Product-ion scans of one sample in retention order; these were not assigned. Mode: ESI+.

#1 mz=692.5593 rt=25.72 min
peak_mz = [86.1130, 184.0251, 185.0450, 551.8250, 633.8930, 675.3790]
intensity = [0.024, 1.000, 0.195, 0.033, 0.021, 0.024]

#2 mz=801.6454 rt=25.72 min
peak_mz = [86.0690, 87.0721, 104.1120, 124.9680, 146.9610, 184.0780, 184.9820, 186.0230, 620.3611, 620.7281]
intensity = [0.089, 0.046, 0.044, 0.051, 0.040, 1.000, 0.112, 0.049, 0.136, 0.060]

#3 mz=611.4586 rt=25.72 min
peak_mz = [68.9871, 71.0360, 83.1040, 85.1080, 95.0640, 97.0750, 354.9590, 356.9741, 500.4231, 556.3700]
intensity = [0.754, 0.407, 0.943, 0.416, 0.330, 0.947, 0.272, 0.643, 0.513, 1.000]

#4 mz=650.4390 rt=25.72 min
peak_mz = [66.9640, 71.0090, 86.0720, 95.0481, 116.9331, 135.0650, 157.1151, 184.0370, 339.1670, 381.2450]
intensity = [0.063, 0.067, 0.069, 0.095, 0.084, 0.060, 0.078, 1.000, 0.318, 0.069]

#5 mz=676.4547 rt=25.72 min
peak_mz = [120.0350, 184.0291, 185.0090]
intensity = [0.047, 1.000, 0.168]

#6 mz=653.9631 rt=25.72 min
peak_mz = [385.7280, 427.6730, 428.0780, 442.7920, 470.0610, 484.8850, 512.0410, 526.9131, 554.0341, 581.4800]
intensity = [0.188, 0.333, 0.186, 0.196, 0.274, 0.226, 0.762, 0.346, 1.000, 0.267]

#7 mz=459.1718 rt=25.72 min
peak_mz = [148.9030, 159.0390, 166.9841, 222.0501, 225.0220, 225.9440, 239.0410, 240.0950, 300.0380, 383.2791]
intensity = [0.348, 0.975, 0.337, 0.482, 0.294, 0.444, 0.561, 0.583, 0.495, 1.000]

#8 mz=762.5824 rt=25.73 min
peak_mz = [86.0690, 104.1050, 124.9970, 184.0430, 185.1071, 186.0710, 187.0620, 579.5960, 582.6381]
intensity = [0.068, 0.023, 0.029, 1.000, 0.290, 0.263, 0.069, 0.022, 0.024]

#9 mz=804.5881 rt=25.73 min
peak_mz = [125.0650, 146.9410, 184.0401, 185.0430, 600.5500, 621.5760, 622.5391, 746.4141]
intensity = [0.025, 0.053, 1.000, 0.151, 0.022, 0.036, 0.241, 0.082]

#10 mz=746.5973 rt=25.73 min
peak_mz = [81.0930, 86.0871, 147.0090, 184.0960, 185.0760, 186.1120, 287.2850, 364.2801, 385.3680, 624.5500]
intensity = [0.041, 0.050, 0.039, 1.000, 0.213, 0.055, 0.041, 0.114, 0.467, 0.050]

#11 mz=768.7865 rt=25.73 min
peak_mz = [105.0490, 125.8690, 183.1180, 183.8630, 482.4360]
intensity = [0.067, 0.028, 0.070, 1.000, 0.083]

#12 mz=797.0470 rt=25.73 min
peak_mz = [86.1161, 124.9430, 184.0000, 184.9930, 186.0311]
intensity = [0.065, 0.026, 1.000, 0.275, 0.103]

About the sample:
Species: Homo sapiens
Acquired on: Orbitrap Eclipse
Material: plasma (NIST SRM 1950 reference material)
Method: MS/MS in quadrupole linear ion trap
Dataset: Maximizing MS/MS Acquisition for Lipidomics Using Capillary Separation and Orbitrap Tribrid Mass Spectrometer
